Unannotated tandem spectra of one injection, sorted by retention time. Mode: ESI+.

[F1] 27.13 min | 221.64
- 221.64=1000
- 202.19=585
- 196.77=343
- 202.11=147
- 202.27=144
- 73.58=143
- 196.69=117
- 196.85=97
- 196.72=77
- 87.45=73
- 196.82=65
- 83.01=58
- 73.58=40
- 87.43=33
- 184.11=30
- 115.12=29
- 202.93=29
- 202.02=27
- 94.57=27
- 221.52=26
- 202.21=26
- 89.89=25

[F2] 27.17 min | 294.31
- 221.64=1000
- 202.19=579
- 294.30=489
- 196.77=328
- 73.58=163
- 202.10=156
- 202.27=155
- 196.85=102
- 196.69=96
- 87.46=66
- 196.82=63
- 196.72=61
- 83.01=56
- 294.27=47
- 87.48=34
- 201.84=31
- 87.43=31
- 196.61=29
- 181.95=27
- 108.51=26
- 96.47=25
- 87.47=24

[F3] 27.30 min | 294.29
- 221.64=1000
- 202.18=567
- 294.28=432
- 196.77=333
- 202.27=171
- 202.10=169
- 73.57=132
- 196.85=121
- 294.32=109
- 196.69=101
- 87.46=80
- 196.82=76
- 196.72=71
- 83.01=60
- 221.61=46
- 87.48=43
- 202.01=33
- 138.97=29
- 101.98=28
- 183.51=28
- 77.07=28
- 115.65=26

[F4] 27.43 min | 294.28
- 221.61=1000
- 202.18=586
- 294.28=495
- 196.77=327
- 73.57=158
- 202.10=158
- 202.27=151
- 196.69=102
- 196.85=98
- 87.46=79
- 196.72=75
- 196.82=52
- 83.00=46
- 196.87=39
- 87.47=37
- 87.43=37
- 184.14=37
- 183.92=32
- 221.66=32
- 196.67=30
- 201.14=28
- 184.07=28

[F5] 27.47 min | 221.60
- 221.61=1000
- 202.18=577
- 196.77=335
- 202.10=161
- 202.26=152
- 196.85=108
- 73.58=108
- 196.69=108
- 87.46=72
- 83.01=69
- 73.59=63
- 196.72=60
- 196.82=52
- 221.58=34
- 221.63=33
- 183.92=32
- 126.00=27
- 73.57=27
- 51.22=27
- 183.41=26
- 77.04=26
- 110.46=26

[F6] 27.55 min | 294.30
- 221.60=1000
- 202.19=573
- 294.32=493
- 196.77=333
- 73.58=161
- 202.27=154
- 202.10=151
- 196.86=116
- 196.69=106
- 196.73=81
- 87.46=67
- 83.00=62
- 196.82=48
- 294.35=46
- 196.68=39
- 206.97=29
- 184.12=28
- 120.97=26
- 118.33=25
- 196.84=25
- 252.91=25
- 183.68=24

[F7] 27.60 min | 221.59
- 221.60=1000
- 202.19=578
- 196.77=335
- 73.57=164
- 202.27=163
- 202.10=154
- 196.85=113
- 196.69=89
- 196.72=84
- 87.45=68
- 83.00=65
- 196.82=45
- 87.48=36
- 196.87=35
- 87.43=31
- 184.04=31
- 202.36=29
- 90.20=28
- 101.49=28
- 196.68=28
- 87.20=27
- 204.64=25

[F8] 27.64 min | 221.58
- 221.59=1000
- 202.19=573
- 196.77=327
- 202.27=162
- 196.85=101
- 73.58=95
- 196.69=86
- 87.46=70
- 83.00=69
- 113.77=30
- 202.69=27
- 77.79=27
- 73.01=25
- 83.33=25
- 104.05=22
- 217.25=22
- 201.82=21

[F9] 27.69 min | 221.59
- 221.60=1000
- 202.19=570
- 196.77=328
- 202.27=176
- 202.10=173
- 196.69=118
- 73.58=113
- 73.58=104
- 196.85=103
- 196.72=74
- 87.45=66
- 196.82=53
- 83.00=52
- 221.57=50
- 73.58=49
- 87.43=42
- 87.48=38
- 183.88=32
- 221.65=31
- 53.05=30
- 76.29=30
- 196.74=29

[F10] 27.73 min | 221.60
- 221.59=1000
- 202.19=583
- 196.77=326
- 202.11=160
- 73.58=159
- 202.27=134
- 196.69=117
- 196.85=104
- 196.72=90
- 196.82=74
- 87.46=66
- 73.57=60
- 83.00=46
- 87.43=45
- 87.48=41
- 184.09=35
- 196.87=35
- 196.64=30
- 203.48=27
- 87.47=26
- 74.49=26
- 131.56=26

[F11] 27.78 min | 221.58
- 221.59=1000
- 202.19=559
- 196.78=351
- 202.10=167
- 202.27=156
- 73.58=121
- 196.86=108
- 196.70=87
- 196.73=82
- 83.00=70
- 87.46=70
- 196.83=51
- 184.09=33
- 184.01=33
- 161.01=32
- 138.04=31
- 140.91=29
- 87.48=27
- 120.95=26
- 196.81=26
- 201.83=25
- 69.20=25

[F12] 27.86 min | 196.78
- 196.78=1000
- 55.40=484
- 73.58=423
- 196.86=320
- 196.70=288
- 196.73=236
- 87.46=198
- 83.00=194
- 73.58=180
- 196.68=109
- 196.65=107
- 196.60=105
- 196.83=104
- 196.87=99
- 184.10=95
- 90.18=94
- 90.21=91
- 86.27=89
- 73.57=87
- 87.48=86
- 75.15=86
- 144.96=83

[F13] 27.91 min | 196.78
- 196.78=1000
- 55.40=543
- 73.58=393
- 196.86=302
- 196.70=301
- 196.73=287
- 196.83=227
- 87.46=204
- 73.57=194
- 83.00=164
- 196.81=137
- 87.43=120
- 196.88=110
- 196.65=109
- 196.68=105
- 130.08=98
- 140.91=95
- 100.66=90
- 97.05=81
- 186.03=77
- 111.43=77
- 110.95=75

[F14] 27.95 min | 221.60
- 221.60=1000
- 202.19=596
- 196.78=344
- 73.58=155
- 196.86=113
- 196.70=94
- 87.46=75
- 83.00=58
- 184.07=39
- 87.43=34
- 111.83=29
- 219.06=26
- 186.03=26
- 206.41=25
- 97.19=25
- 142.03=25
- 176.18=24
- 151.09=23

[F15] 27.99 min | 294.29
- 221.59=1000
- 202.19=579
- 294.31=446
- 196.77=318
- 73.58=150
- 196.69=103
- 196.85=99
- 87.45=74
- 83.00=61
- 184.07=33
- 140.90=30
- 138.97=26
- 78.13=25
- 146.74=25
- 99.07=23
- 192.38=23
- 160.44=23
- 93.10=23
- 97.10=21

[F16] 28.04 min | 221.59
- 221.59=1000
- 202.19=587
- 196.78=323
- 202.27=170
- 73.58=162
- 202.11=151
- 196.70=116
- 196.86=114
- 196.73=87
- 87.46=77
- 83.00=67
- 196.83=59
- 184.07=36
- 183.35=33
- 87.43=31
- 196.94=31
- 196.44=28
- 72.14=28
- 209.05=28
- 110.87=27
- 196.75=27
- 127.87=25

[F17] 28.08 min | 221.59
- 221.59=1000
- 202.19=572
- 196.77=332
- 202.11=167
- 202.27=140
- 73.57=122
- 196.69=108
- 196.85=107
- 87.46=80
- 196.82=65
- 196.72=63
- 83.00=54
- 221.61=53
- 87.48=43
- 221.56=42
- 183.99=36
- 221.63=33
- 196.81=31
- 119.45=31
- 184.06=31
- 52.75=31
- 87.43=28

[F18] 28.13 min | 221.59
- 221.59=1000
- 202.19=576
- 196.78=350
- 202.11=141
- 202.28=137
- 73.58=130
- 196.70=113
- 196.86=104
- 196.73=88
- 196.82=73
- 87.46=65
- 83.01=62
- 196.68=53
- 196.88=41
- 184.13=32
- 87.48=28
- 116.28=26
- 143.88=26
- 183.98=26
- 64.35=25
- 72.29=23
- 133.02=23

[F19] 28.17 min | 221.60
- 221.60=1000
- 202.19=566
- 196.78=323
- 202.28=166
- 73.58=147
- 202.11=142
- 196.70=113
- 196.73=96
- 196.86=87
- 196.83=75
- 83.00=58
- 87.46=53
- 87.48=48
- 196.68=45
- 221.56=36
- 87.44=36
- 147.72=31
- 146.93=29
- 196.88=28
- 202.02=27
- 75.41=25
- 183.62=25

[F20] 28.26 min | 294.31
- 221.61=1000
- 202.19=568
- 294.31=477
- 196.78=314
- 73.58=157
- 202.11=154
- 202.28=148
- 196.70=120
- 196.86=104
- 196.73=93
- 294.34=86
- 294.27=70
- 87.46=65
- 196.83=61
- 83.00=53
- 73.57=42
- 184.05=31
- 87.43=30
- 146.64=29
- 224.98=29
- 141.48=28
- 87.48=28

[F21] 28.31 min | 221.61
- 221.61=1000
- 202.20=564
- 196.78=340
- 73.58=170
- 196.86=102
- 196.70=82
- 87.46=55
- 83.00=48
- 221.56=38
- 184.05=35
- 97.23=29
- 126.22=25
- 76.08=25
- 103.05=25
- 106.60=25

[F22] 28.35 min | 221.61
- 221.61=1000
- 202.20=581
- 196.78=338
- 73.58=159
- 202.11=150
- 202.28=147
- 196.70=121
- 196.86=117
- 196.73=70
- 221.63=68
- 196.83=63
- 83.01=62
- 87.46=57
- 183.84=42
- 87.48=40
- 184.05=36
- 196.81=35
- 87.43=33
- 202.03=32
- 221.65=32
- 202.36=29
- 128.30=28

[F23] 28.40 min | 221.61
- 221.61=1000
- 202.20=572
- 196.79=350
- 202.11=161
- 202.28=160
- 73.59=137
- 196.70=96
- 196.87=92
- 196.74=90
- 196.83=81
- 87.46=80
- 83.01=58
- 196.81=46
- 73.58=37
- 221.65=33
- 87.44=33
- 118.43=32
- 196.69=31
- 73.58=29
- 183.83=29
- 73.59=27
- 74.51=26

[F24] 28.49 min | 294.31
- 221.60=1000
- 202.19=573
- 294.31=489
- 196.78=346
- 73.58=175
- 202.11=147
- 202.27=139
- 196.70=99
- 196.86=93
- 196.73=90
- 196.83=68
- 83.01=57
- 87.46=56
- 294.36=46
- 221.64=43
- 221.56=42
- 184.04=38
- 294.27=35
- 87.48=30
- 97.99=30
- 183.39=26
- 98.07=26

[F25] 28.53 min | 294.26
- 221.61=1000
- 202.19=565
- 196.78=333
- 294.29=321
- 202.11=150
- 73.57=110
- 196.86=92
- 196.70=91
- 87.46=73
- 83.01=70
- 294.13=30
- 183.97=27
- 221.35=27
- 234.04=26
- 141.40=25
- 267.96=24
- 280.73=24
- 123.89=24
- 213.79=24
- 259.83=23
- 164.36=23
- 188.89=23

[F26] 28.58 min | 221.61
- 221.61=1000
- 202.19=571
- 196.78=326
- 73.58=115
- 196.86=100
- 196.70=95
- 87.46=64
- 83.01=54
- 183.98=46
- 196.65=35
- 87.43=30
- 140.88=26
- 111.70=25
- 85.97=25
- 89.74=25
- 213.24=24
- 121.69=23
- 91.97=23
- 66.96=22

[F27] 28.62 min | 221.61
- 221.61=1000
- 202.19=584
- 196.78=340
- 202.11=172
- 73.58=144
- 202.28=140
- 196.70=105
- 196.86=98
- 73.58=88
- 196.74=88
- 87.46=73
- 196.83=61
- 83.01=52
- 184.04=37
- 87.44=36
- 144.77=28
- 196.94=28
- 112.71=28
- 155.21=27
- 221.52=27
- 221.47=27
- 73.57=27

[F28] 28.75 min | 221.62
- 221.62=1000
- 202.19=563
- 196.78=338
- 196.70=108
- 73.58=108
- 196.86=107
- 87.46=66
- 83.01=51
- 87.48=43
- 140.88=28
- 62.33=27
- 54.04=23
- 182.21=22
- 106.97=22
- 105.09=21

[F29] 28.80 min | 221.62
- 221.62=1000
- 202.19=580
- 196.78=334
- 202.11=161
- 202.27=158
- 73.58=151
- 196.70=103
- 196.86=98
- 196.73=78
- 87.46=69
- 196.83=64
- 83.01=61
- 221.64=51
- 87.43=35
- 212.55=28
- 202.03=28
- 202.54=28
- 64.49=27
- 86.05=26
- 128.77=26
- 201.84=26
- 196.87=26

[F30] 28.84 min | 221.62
- 221.62=1000
- 202.19=571
- 196.78=323
- 202.11=158
- 202.28=134
- 73.57=108
- 196.86=108
- 196.70=91
- 196.73=89
- 73.57=80
- 87.46=69
- 196.82=58
- 83.01=57
- 87.43=40
- 196.75=31
- 89.38=26
- 205.15=26
- 113.65=25
- 202.03=25
- 110.89=25
- 101.07=25
- 124.51=25

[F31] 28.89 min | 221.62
- 221.62=1000
- 202.19=586
- 196.78=324
- 202.11=167
- 202.28=148
- 196.70=113
- 73.58=109
- 221.59=91
- 73.58=88
- 196.86=86
- 196.73=80
- 87.46=75
- 83.01=59
- 196.82=55
- 73.57=51
- 87.43=44
- 87.48=41
- 196.87=39
- 183.08=29
- 141.51=28
- 196.94=28
- 128.24=27

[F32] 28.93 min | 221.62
- 221.61=1000
- 202.19=582
- 196.78=346
- 202.27=152
- 73.58=150
- 202.10=133
- 196.86=111
- 196.73=95
- 196.70=89
- 87.46=79
- 73.58=75
- 83.01=68
- 196.83=48
- 202.17=40
- 87.43=38
- 87.48=31
- 196.65=30
- 183.99=27
- 94.53=26
- 108.98=25
- 152.88=25
- 76.58=25

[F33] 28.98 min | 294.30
- 221.62=1000
- 202.19=573
- 294.30=464
- 196.78=328
- 202.11=171
- 202.27=164
- 73.58=160
- 196.85=104
- 196.70=93
- 196.73=88
- 87.46=73
- 196.82=68
- 294.33=65
- 83.01=58
- 221.59=53
- 221.64=47
- 87.48=35
- 73.57=35
- 184.00=33
- 202.02=32
- 201.84=29
- 184.07=28

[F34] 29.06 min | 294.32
- 221.62=1000
- 202.19=574
- 294.29=338
- 196.78=334
- 202.27=153
- 202.10=149
- 196.69=98
- 196.86=95
- 196.73=70
- 87.46=69
- 83.01=59
- 196.83=40
- 87.48=38
- 221.66=37
- 196.74=36
- 196.76=33
- 202.13=32
- 167.14=30
- 155.35=29
- 135.11=28
- 87.43=27
- 125.12=26

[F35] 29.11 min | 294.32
- 221.62=1000
- 202.19=569
- 294.33=453
- 196.78=346
- 202.10=158
- 202.27=145
- 73.58=145
- 196.86=95
- 73.58=91
- 196.70=86
- 87.46=73
- 196.73=70
- 83.01=63
- 196.83=50
- 87.48=33
- 196.74=32
- 121.32=29
- 90.20=29
- 221.54=28
- 184.15=25
- 140.66=24
- 146.50=23

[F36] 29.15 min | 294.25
- 221.62=1000
- 202.19=596
- 294.27=488
- 196.78=326
- 73.57=163
- 202.11=163
- 202.27=142
- 196.70=100
- 196.86=84
- 196.73=74
- 87.46=69
- 196.83=69
- 83.01=39
- 87.48=37
- 184.08=33
- 183.65=32
- 271.93=32
- 175.43=30
- 183.87=29
- 73.56=28
- 294.35=27
- 294.32=27

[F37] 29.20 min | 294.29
- 221.63=1000
- 202.19=566
- 294.29=487
- 196.78=323
- 73.57=154
- 196.70=101
- 196.86=92
- 87.46=62
- 83.01=60
- 87.43=35
- 184.09=33
- 267.61=28
- 209.27=25
- 134.54=24
- 201.03=24
- 78.11=24

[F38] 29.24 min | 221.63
- 221.63=1000
- 202.19=560
- 196.77=325
- 73.58=151
- 196.69=112
- 196.85=96
- 87.46=84
- 83.01=61
- 196.65=39
- 147.72=29
- 201.84=29
- 55.47=28
- 140.91=26
- 57.04=23
- 167.81=23
- 137.02=22
- 172.15=20
- 141.91=20

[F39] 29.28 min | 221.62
- 221.63=1000
- 202.18=573
- 196.78=337
- 202.10=181
- 202.27=155
- 73.58=150
- 196.86=103
- 196.70=93
- 196.73=79
- 87.46=73
- 83.01=68
- 196.83=49
- 196.68=41
- 87.43=39
- 73.59=34
- 184.09=33
- 87.48=32
- 221.66=31
- 202.14=31
- 192.98=30
- 90.19=26
- 60.89=26

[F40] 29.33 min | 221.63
- 221.62=1000
- 202.18=569
- 196.77=342
- 202.27=151
- 202.10=151
- 73.58=147
- 196.69=99
- 196.85=97
- 196.72=79
- 83.01=73
- 196.82=59
- 87.45=55
- 73.58=50
- 87.48=41
- 196.87=37
- 87.43=35
- 184.09=34
- 60.58=30
- 73.06=28
- 65.46=27
- 66.75=27
- 155.01=27

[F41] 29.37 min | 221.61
- 221.61=1000
- 202.18=593
- 196.77=332
- 73.58=151
- 202.10=140
- 196.85=92
- 196.69=89
- 87.45=86
- 83.01=54
- 184.10=32
- 221.65=30
- 90.19=29
- 78.94=26
- 189.07=26
- 51.65=26
- 61.02=24
- 155.74=24
- 169.68=24
- 176.09=22
- 153.12=21

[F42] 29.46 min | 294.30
- 221.62=1000
- 202.18=577
- 294.31=482
- 196.77=334
- 73.58=145
- 196.69=115
- 196.85=99
- 87.45=71
- 294.38=68
- 83.01=43
- 107.66=28
- 221.59=28
- 207.29=26
- 145.93=25
- 147.99=25
- 120.59=24
- 141.95=24
- 176.22=22
- 124.85=22

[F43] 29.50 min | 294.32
- 221.61=1000
- 202.18=556
- 294.33=487
- 196.77=336
- 202.10=159
- 202.26=149
- 73.58=147
- 196.85=109
- 196.69=104
- 196.72=97
- 294.36=74
- 294.29=68
- 87.45=68
- 83.01=64
- 196.82=61
- 196.67=44
- 87.48=41
- 184.09=38
- 184.02=34
- 87.43=31
- 140.92=28
- 72.15=27

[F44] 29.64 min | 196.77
- 196.77=1000
- 55.41=518
- 196.85=329
- 73.57=321
- 196.69=270
- 87.45=204
- 83.01=175
- 93.97=84
- 183.44=84
- 180.82=81
- 64.52=75
- 102.42=72
- 124.16=68
- 50.93=68
- 73.88=59

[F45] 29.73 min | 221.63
- 221.62=1000
- 202.18=563
- 196.76=336
- 73.58=170
- 202.09=161
- 202.26=149
- 196.84=112
- 196.68=98
- 196.71=73
- 87.45=67
- 83.01=63
- 196.81=58
- 87.43=38
- 196.73=33
- 87.47=32
- 221.60=29
- 73.04=28
- 64.97=28
- 81.91=27
- 174.55=27
- 144.55=26
- 88.48=25

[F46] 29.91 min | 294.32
- 221.63=1000
- 202.17=578
- 294.34=444
- 196.76=346
- 202.26=165
- 202.09=132
- 196.84=112
- 196.68=110
- 87.45=74
- 196.71=68
- 83.01=58
- 294.30=51
- 196.81=46
- 87.42=42
- 140.92=32
- 115.00=32
- 122.82=30
- 294.42=29
- 201.82=27
- 104.85=27
- 86.81=26
- 123.73=26

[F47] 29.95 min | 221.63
- 221.63=1000
- 202.17=575
- 196.76=351
- 202.09=141
- 73.57=132
- 202.26=125
- 196.68=108
- 196.84=99
- 73.57=73
- 83.01=63
- 87.45=62
- 196.71=62
- 196.81=61
- 87.47=39
- 221.61=38
- 184.09=30
- 90.27=28
- 87.42=26
- 215.81=26
- 105.52=25
- 61.32=25
- 74.00=25

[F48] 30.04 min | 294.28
- 221.63=1000
- 202.18=569
- 294.29=474
- 196.76=331
- 202.09=171
- 202.26=157
- 73.57=147
- 196.84=122
- 196.68=94
- 196.71=82
- 87.45=76
- 196.81=68
- 294.34=66
- 83.01=61
- 184.10=37
- 221.59=36
- 87.44=35
- 106.91=29
- 201.83=28
- 71.98=27
- 202.01=26
- 183.37=26

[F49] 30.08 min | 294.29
- 221.62=1000
- 202.18=574
- 294.32=447
- 196.76=338
- 73.58=126
- 196.84=97
- 196.68=85
- 87.45=61
- 83.01=49
- 183.67=31
- 187.25=29
- 93.76=27
- 184.10=27
- 139.93=25
- 176.23=25
- 182.01=23
- 185.12=22
- 114.10=21
- 175.17=19

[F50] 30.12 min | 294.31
- 221.63=1000
- 202.18=580
- 294.34=468
- 196.76=326
- 73.59=145
- 196.68=103
- 196.84=101
- 87.45=69
- 83.01=46
- 183.89=30
- 108.83=27
- 85.68=24
- 108.33=24
- 270.59=21

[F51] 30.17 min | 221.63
- 221.63=1000
- 202.17=564
- 196.76=331
- 73.58=175
- 202.26=171
- 202.09=151
- 196.84=104
- 196.68=98
- 196.71=90
- 87.45=60
- 83.01=50
- 196.81=48
- 184.11=36
- 87.43=33
- 196.61=31
- 98.58=29
- 184.03=27
- 196.92=26
- 73.26=25
- 196.63=25
- 120.39=25
- 162.03=25

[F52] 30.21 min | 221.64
- 221.63=1000
- 202.18=578
- 196.76=332
- 73.58=156
- 202.26=156
- 202.09=149
- 196.84=116
- 196.68=98
- 196.71=93
- 87.45=80
- 221.61=62
- 83.01=55
- 196.81=54
- 87.43=38
- 184.12=36
- 87.47=34
- 196.79=32
- 183.32=31
- 129.29=30
- 202.14=30
- 196.66=30
- 73.57=30

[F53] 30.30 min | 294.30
- 221.64=1000
- 202.17=582
- 294.26=464
- 196.76=353
- 202.26=143
- 73.57=134
- 202.09=133
- 294.31=109
- 196.68=104
- 196.84=98
- 294.22=89
- 196.71=79
- 73.56=78
- 196.80=63
- 87.45=61
- 83.01=49
- 221.61=43
- 184.12=41
- 87.47=34
- 196.78=33
- 90.22=32
- 221.61=31

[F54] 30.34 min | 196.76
- 196.76=1000
- 55.41=528
- 73.58=467
- 196.68=298
- 196.84=257
- 83.01=199
- 87.45=159
- 184.04=104
- 101.30=89
- 183.00=80
- 90.69=79
- 89.38=79
- 183.39=78
- 140.16=76

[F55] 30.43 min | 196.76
- 196.76=1000
- 55.41=487
- 196.84=344
- 196.68=321
- 73.58=310
- 73.59=265
- 196.71=217
- 196.81=173
- 87.45=171
- 83.01=159
- 87.43=114
- 87.47=107
- 196.79=107
- 184.12=106
- 196.86=98
- 64.96=91
- 174.58=89
- 82.10=84
- 196.88=84
- 183.69=82
- 82.15=82
- 136.35=81

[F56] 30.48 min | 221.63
- 221.63=1000
- 202.18=573
- 196.76=338
- 196.68=121
- 73.58=115
- 196.84=95
- 87.45=76
- 83.01=62
- 184.12=40
- 94.49=29
- 87.47=29
- 61.06=27
- 98.28=27
- 186.95=26
- 169.39=26
- 136.57=26
- 50.94=23
- 118.85=23
- 159.16=22

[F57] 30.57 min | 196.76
- 196.76=1000
- 55.41=470
- 73.58=360
- 196.68=336
- 196.84=270
- 87.45=223
- 196.71=214
- 196.81=207
- 83.01=169
- 87.47=124
- 87.43=110
- 129.28=109
- 196.63=104
- 74.67=93
- 64.56=84
- 79.42=82
- 184.20=81
- 76.36=80
- 89.98=79
- 59.97=77
- 65.03=75
- 88.81=73

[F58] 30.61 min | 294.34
- 221.63=1000
- 202.18=580
- 294.33=488
- 196.76=328
- 73.58=184
- 202.09=131
- 196.68=100
- 196.84=99
- 87.45=61
- 83.01=47
- 76.08=27
- 210.08=26
- 220.14=25
- 193.09=24
- 175.85=24
- 118.67=23
- 252.51=22

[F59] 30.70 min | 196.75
- 196.75=1000
- 55.41=508
- 73.57=380
- 196.83=347
- 196.67=336
- 73.58=245
- 87.45=245
- 196.70=234
- 83.01=219
- 196.80=196
- 196.66=144
- 87.42=139
- 87.47=116
- 184.13=116
- 196.61=87
- 81.72=83
- 160.85=83
- 56.91=79
- 69.69=78
- 110.86=76
- 104.26=76
- 131.25=75

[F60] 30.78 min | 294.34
- 221.63=1000
- 202.17=580
- 294.32=475
- 196.75=326
- 202.09=164
- 202.26=145
- 73.58=138
- 196.67=115
- 196.83=88
- 196.70=87
- 196.80=75
- 87.45=62
- 294.36=59
- 83.01=47
- 221.60=45
- 196.85=41
- 294.27=36
- 196.78=33
- 196.65=31
- 221.68=31
- 214.74=29
- 127.09=28

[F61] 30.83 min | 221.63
- 221.63=1000
- 202.17=579
- 196.75=340
- 202.09=152
- 202.26=146
- 73.57=136
- 196.67=105
- 196.83=94
- 196.70=86
- 73.58=85
- 87.45=55
- 196.80=54
- 83.01=52
- 87.47=39
- 184.13=38
- 87.42=36
- 183.91=34
- 132.16=29
- 86.66=29
- 75.93=28
- 184.05=27
- 202.01=27

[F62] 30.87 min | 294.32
- 221.63=1000
- 202.17=584
- 294.35=410
- 196.75=323
- 294.32=152
- 202.26=151
- 202.09=144
- 73.59=125
- 196.83=115
- 196.67=103
- 196.70=81
- 73.58=72
- 87.45=68
- 83.01=62
- 294.29=52
- 73.58=46
- 196.80=45
- 87.42=40
- 184.13=39
- 87.47=35
- 250.56=34
- 196.63=30

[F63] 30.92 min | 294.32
- 221.63=1000
- 202.17=562
- 294.31=486
- 196.75=327
- 73.58=165
- 196.67=119
- 196.83=106
- 87.44=71
- 83.01=63
- 221.68=41
- 184.06=38
- 221.58=34
- 112.96=31
- 127.45=27
- 162.68=25
- 138.62=24
- 72.72=24
- 281.71=22

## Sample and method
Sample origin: Actinomycetes
Dataset: T ISH SEVEN STRAIN MODELLING
